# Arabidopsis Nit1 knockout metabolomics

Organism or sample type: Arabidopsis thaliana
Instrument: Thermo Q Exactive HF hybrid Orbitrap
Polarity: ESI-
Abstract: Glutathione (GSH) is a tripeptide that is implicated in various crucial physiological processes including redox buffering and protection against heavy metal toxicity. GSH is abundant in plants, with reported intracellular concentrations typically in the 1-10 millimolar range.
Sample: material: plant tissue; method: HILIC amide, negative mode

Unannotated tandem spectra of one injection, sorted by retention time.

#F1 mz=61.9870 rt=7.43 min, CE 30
m/z 61.987/100%.

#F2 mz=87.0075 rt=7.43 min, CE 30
m/z 59.013/4%, 72.992/10%, 84.242/3%, 87.008/100%.

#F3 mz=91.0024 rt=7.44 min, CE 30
m/z 61.017/100%, 65.457/67%, 85.828/77%.

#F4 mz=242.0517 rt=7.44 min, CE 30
m/z 61.987/100%.

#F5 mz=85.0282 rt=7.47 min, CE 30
m/z 55.018/100%, 57.033/96%, 72.990/17%, 85.028/84%.

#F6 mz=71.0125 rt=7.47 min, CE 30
m/z 71.013/100%.

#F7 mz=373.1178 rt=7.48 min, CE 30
m/z 61.987/3%, 129.055/28%, 178.030/6%, 193.053/100%.

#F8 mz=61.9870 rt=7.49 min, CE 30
m/z 61.987/100%.

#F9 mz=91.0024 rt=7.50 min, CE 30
m/z 57.481/75%, 59.763/88%, 63.476/100%, 74.135/95%.

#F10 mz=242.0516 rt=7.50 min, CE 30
m/z 61.987/100%.

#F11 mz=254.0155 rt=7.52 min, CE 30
m/z 61.987/100%.

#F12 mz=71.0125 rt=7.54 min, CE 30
m/z 50.898/2%, 51.928/2%, 51.953/2%, 52.721/2%, 52.728/2%, 53.010/2%, 53.507/2%, 57.439/2%, 57.444/2%, 57.793/2%, 57.865/2%, 59.005/2%, 59.882/2%, 62.015/2%, 62.846/2%, 63.440/2%, 64.699/2%, 65.977/2%, 66.400/2%, 66.564/2%, 68.197/2%, 71.013/100%.

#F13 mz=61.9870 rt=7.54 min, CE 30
m/z 61.987/100%.

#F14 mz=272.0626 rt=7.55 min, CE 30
m/z 61.987/100%.

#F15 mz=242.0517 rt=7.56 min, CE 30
m/z 61.987/100%, 217.459/2%.

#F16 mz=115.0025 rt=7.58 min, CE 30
m/z 59.013/19%, 71.013/75%, 84.050/5%, 87.008/100%, 115.002/9%.

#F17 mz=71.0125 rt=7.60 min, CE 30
m/z 71.013/100%.

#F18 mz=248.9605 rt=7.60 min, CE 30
m/z 112.985/100%.

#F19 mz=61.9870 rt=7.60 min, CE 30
m/z 61.987/100%.

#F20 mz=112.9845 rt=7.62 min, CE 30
m/z 57.033/30%, 84.021/14%, 85.028/100%, 96.008/9%.

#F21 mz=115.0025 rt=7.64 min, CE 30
m/z 59.013/9%, 71.013/100%, 87.008/54%, 98.116/2%, 115.003/15%.

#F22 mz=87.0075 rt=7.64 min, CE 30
m/z 59.013/4%, 72.992/10%, 76.279/2%, 78.429/2%, 87.008/100%.

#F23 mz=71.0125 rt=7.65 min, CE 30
m/z 51.596/2%, 68.747/2%, 69.049/2%, 71.013/100%.

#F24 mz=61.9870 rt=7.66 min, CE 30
m/z 61.987/100%.

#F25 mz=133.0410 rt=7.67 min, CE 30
m/z 71.013/58%, 72.992/13%, 89.023/8%, 115.003/100%.

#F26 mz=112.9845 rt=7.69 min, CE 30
m/z 57.033/15%, 84.021/11%, 85.028/100%, 110.863/7%.

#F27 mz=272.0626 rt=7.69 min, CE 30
m/z 61.987/100%.

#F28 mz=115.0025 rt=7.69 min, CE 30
m/z 71.013/100%, 87.008/8%, 115.003/14%.

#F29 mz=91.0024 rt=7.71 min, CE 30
m/z 59.460/86%, 66.072/100%, 72.992/92%, 77.549/76%, 87.824/80%.

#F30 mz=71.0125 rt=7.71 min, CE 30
m/z 50.204/3%, 56.706/3%, 68.420/4%, 71.013/100%.

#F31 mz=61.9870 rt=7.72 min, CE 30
m/z 61.987/100%.

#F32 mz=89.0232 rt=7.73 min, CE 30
m/z 59.013/42%, 71.013/18%, 78.872/4%, 86.058/5%, 89.023/100%.

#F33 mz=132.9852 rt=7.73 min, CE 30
m/z 71.013/59%, 72.992/13%, 89.023/8%, 115.003/100%.

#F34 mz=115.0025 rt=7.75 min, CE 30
m/z 71.013/100%, 115.003/9%.

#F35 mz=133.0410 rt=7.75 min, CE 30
m/z 71.013/62%, 72.992/13%, 89.023/8%, 115.003/100%.

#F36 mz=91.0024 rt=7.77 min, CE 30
m/z 91.028/100%.

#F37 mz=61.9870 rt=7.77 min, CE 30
m/z 61.987/100%.

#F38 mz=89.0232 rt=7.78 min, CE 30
m/z 59.013/20%, 71.013/8%, 77.931/5%, 89.023/100%.

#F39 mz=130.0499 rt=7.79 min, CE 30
m/z 88.039/100%, 130.050/6%.

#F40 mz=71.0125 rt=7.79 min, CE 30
m/z 50.194/6%, 51.070/7%, 51.654/6%, 52.697/6%, 55.616/7%, 58.091/8%, 60.966/6%, 61.712/6%, 61.868/7%, 62.372/7%, 64.576/7%, 66.154/6%, 66.158/7%, 67.076/6%, 67.886/7%, 69.506/7%, 71.013/100%.
